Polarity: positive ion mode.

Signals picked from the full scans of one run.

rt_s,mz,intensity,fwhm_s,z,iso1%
386,491.296,4.9e4,2,2,49
386,457.204,4.2e4,3,1,17
387,480.313,5.6e6,4,1,43
387,462.298,8.4e5,3,1,17
387,339.291,7.3e5,3,1,16
387,480.533,5.3e5,3,1,20
387,997.556,2.6e5,2,1,43
387,480.706,2.3e5,3,-,-
387,959.609,1.6e5,2,1,44
387,308.294,7.4e4,3,1,18
387,520.308,3.8e5,3,2,46
387,560.311,6.7e4,9,1,20
388,478.277,2.0e5,2,2,42
388,606.307,5.4e4,6,1,25
388,272.666,5.2e4,4,2,39
388,544.337,1.4e6,9,1,19
388,280.657,6.7e5,5,2,22
388,955.546,1.2e5,3,1,41
388,524.161,8.4e4,2,-,-
388,917.598,6.7e4,3,1,43
388,426.566,4.4e4,3,1,6
388,522.363,9.1e6,5,-,-
388,523.361,5.5e6,4,1,20
388,522.589,1.6e6,3,1,15
388,426.359,9.1e5,3,1,21
388,522.767,4.6e5,3,-,-
388,522.883,3.7e5,3,-,-
388,523.883,2.7e5,3,-,-
388,523.777,2.2e5,3,-,-
388,504.345,2.1e5,3,1,20
388,541.329,1.7e5,3,2,51
388,524.025,1.7e5,3,-,-
388,523.000,6.4e4,2,-,-
388,625.456,5.9e4,3,1,29
389,499.803,2.0e5,3,1,6
389,266.284,1.8e5,3,1,16
389,875.588,8.7e4,2,1,38
389,420.288,8.0e4,3,1,18
389,284.295,6.4e4,3,1,19
389,717.946,5.7e4,2,2,75
389,500.303,5.1e4,3,-,-
389,438.301,6.5e6,4,1,43
389,438.511,7.0e5,4,1,18
389,460.281,6.3e5,4,1,15
389,438.678,2.4e5,4,-,-
389,433.206,2.2e5,4,1,15
389,438.782,1.6e5,4,-,-
389,439.685,1.2e5,4,-,-
389,913.535,9.6e4,3,1,39
389,439.797,7.7e4,4,-,-
389,491.310,4.5e4,3,2,53
389,417.236,4.4e4,4,1,18
389,439.943,4.3e4,3,-,-
389,482.358,4.7e5,3,1,19
389,457.274,2.1e5,3,2,47
389,478.787,5.2e4,3,-,-
390,238.627,2.6e5,4,2,21
390,476.247,1.5e5,4,1,15
390,480.565,1.7e5,2,1,14
390,480.741,5.4e4,2,-,-
391,214.919,7.6e5,2,-,-
391,502.312,2.7e5,3,-,-
391,572.373,2.0e5,3,1,24
391,548.372,5.4e4,3,1,23
392,594.355,5.6e4,3,1,26
392,518.257,5.7e4,3,1,20
393,480.535,6.0e4,3,1,9
393,383.206,2.7e5,3,1,14
393,468.308,4.2e4,5,1,19
394,524.297,6.2e4,5,-,-
395,510.357,1.2e5,6,-,-
395,452.374,1.4e5,3,1,23
397,459.219,2.5e5,4,1,16
397,251.636,2.3e5,4,2,20
397,502.265,1.6e5,3,1,17
397,464.707,1.1e5,4,1,34
397,483.288,1.0e5,3,2,49
397,464.814,8.0e4,3,-,-
397,292.300,5.2e4,4,1,20
397,506.346,6.6e5,2,-,-
397,486.297,3.7e5,4,1,16
397,464.536,2.8e5,4,1,18
398,464.315,4.0e6,5,1,32
398,414.357,4.9e4,3,1,20
398,508.377,3.2e5,3,1,20
398,528.339,9.2e4,4,1,21
398,530.359,7.8e4,3,1,20
398,548.374,1.6e6,3,1,21
398,548.608,5.9e4,3,1,6
399,570.353,6.6e5,3,1,21
399,293.662,1.2e5,3,2,24
399,468.310,5.7e5,3,1,14
399,490.290,4.6e4,3,1,21
399,450.296,4.4e4,3,1,20
400,532.340,2.6e5,3,1,20
401,510.354,1.0e6,3,1,19
401,104.106,9.9e4,6,1,5
401,274.656,9.1e4,3,2,25
401,510.585,4.6e4,3,1,4
402,327.252,5.1e5,3,1,13
402,283.223,2.3e5,3,1,13
402,371.276,6.8e4,3,1,17
402,305.269,4.9e4,3,1,16
402,349.295,4.0e4,3,-,-
403,464.703,4.1e4,4,1,15
404,452.313,2.9e5,5,1,18
404,506.357,9.9e4,4,-,-
404,426.358,4.1e4,4,1,24
406,494.326,9.9e4,3,1,19
408,490.331,3.6e5,3,1,20
408,536.370,1.6e5,3,1,21
409,125.987,8.9e4,28,1,3
409,532.382,5.5e4,15,1,25
411,245.635,4.2e4,3,2,24
411,452.313,8.4e5,3,1,18
411,474.293,5.9e4,3,1,20
411,452.530,4.1e4,3,1,4
412,428.377,1.1e6,3,1,20
412,428.584,5.4e4,2,1,10
412,494.360,5.4e4,3,1,22
412,450.357,4.8e4,3,1,21
413,482.326,9.9e5,3,1,16
413,341.307,5.9e5,3,1,17
413,504.307,1.3e5,3,1,18
413,260.638,8.7e4,3,2,27
413,520.272,4.9e4,3,1,19
414,546.353,4.7e5,3,1,19
414,524.604,4.8e4,3,1,8
415,524.372,1.3e6,3,1,19
415,454.391,3.1e5,3,1,22
415,281.662,1.0e5,3,2,26
415,104.106,6.6e4,4,1,5
417,124.087,5.2e4,22,-,-
418,478.330,7.1e4,3,1,19
420,508.339,4.2e4,3,1,20
420,425.215,2.2e5,2,1,16
420,782.565,9.0e4,2,1,36
420,725.554,7.3e4,2,1,37
420,480.405,5.5e4,3,1,21
420,572.369,5.4e4,2,1,24
421,214.919,8.9e5,1,-,-
421,84.960,7.2e5,1,-,-
421,260.641,4.3e5,3,2,22
421,520.275,2.4e5,3,1,15
421,550.388,1.2e5,2,1,21
421,538.243,4.8e4,3,1,21
421,269.643,4.2e4,4,2,26
422,482.329,5.9e6,5,-,-
422,483.329,3.3e6,3,1,14
422,504.307,2.0e6,3,1,17
422,464.315,1.7e6,3,1,17
422,482.546,8.6e5,3,1,16
422,501.298,4.8e5,3,2,47
422,482.722,2.9e5,3,-,-
422,482.834,2.2e5,3,-,-
422,477.230,1.8e5,3,1,15
422,310.311,1.2e5,3,1,18
422,483.833,1.1e5,3,-,-
422,461.265,1.0e5,3,1,20
422,493.312,7.5e4,3,2,37
422,464.532,7.1e4,3,1,8
422,504.534,7.0e4,3,-,-
422,483.999,5.8e4,2,-,-
422,985.613,5.8e4,3,1,54
422,482.946,4.8e4,3,-,-
422,341.307,1.1e6,3,1,17
422,963.638,3.3e5,3,1,44
422,524.376,6.5e6,5,-,-
423,525.376,4.1e6,4,1,23
423,524.602,1.3e6,3,1,17
423,522.322,4.1e5,3,2,48
423,524.782,3.5e5,3,-,-
423,524.902,3.4e5,3,-,-
423,525.899,2.4e5,3,-,-
423,525.793,2.1e5,3,-,-
423,506.360,1.7e5,3,1,22
423,526.042,1.6e5,3,-,-
423,514.332,4.9e4,3,2,60
423,526.178,7.8e4,3,-,-
423,525.019,5.8e4,3,-,-
424,281.666,6.0e5,3,-,-
424,543.344,2.3e5,3,2,51
424,282.164,1.5e5,3,-,-
424,627.471,1.4e5,2,1,25
424,562.326,1.5e5,4,1,22
424,608.324,8.4e4,4,1,25
424,290.663,4.2e4,3,-,-
425,546.353,2.7e6,5,1,25
425,546.593,1.1e5,4,1,9
425,487.279,1.1e5,4,1,19
426,104.106,1.0e5,8,1,5
428,490.329,5.8e4,3,1,21
428,367.320,5.5e4,3,1,20
428,273.646,5.2e4,3,2,27
428,508.341,1.6e6,3,1,18
428,530.321,1.6e5,3,1,19
428,508.572,6.2e4,3,1,9
428,425.266,2.9e5,3,1,21
428,403.286,2.6e5,3,1,20
428,221.120,6.0e4,3,2,26
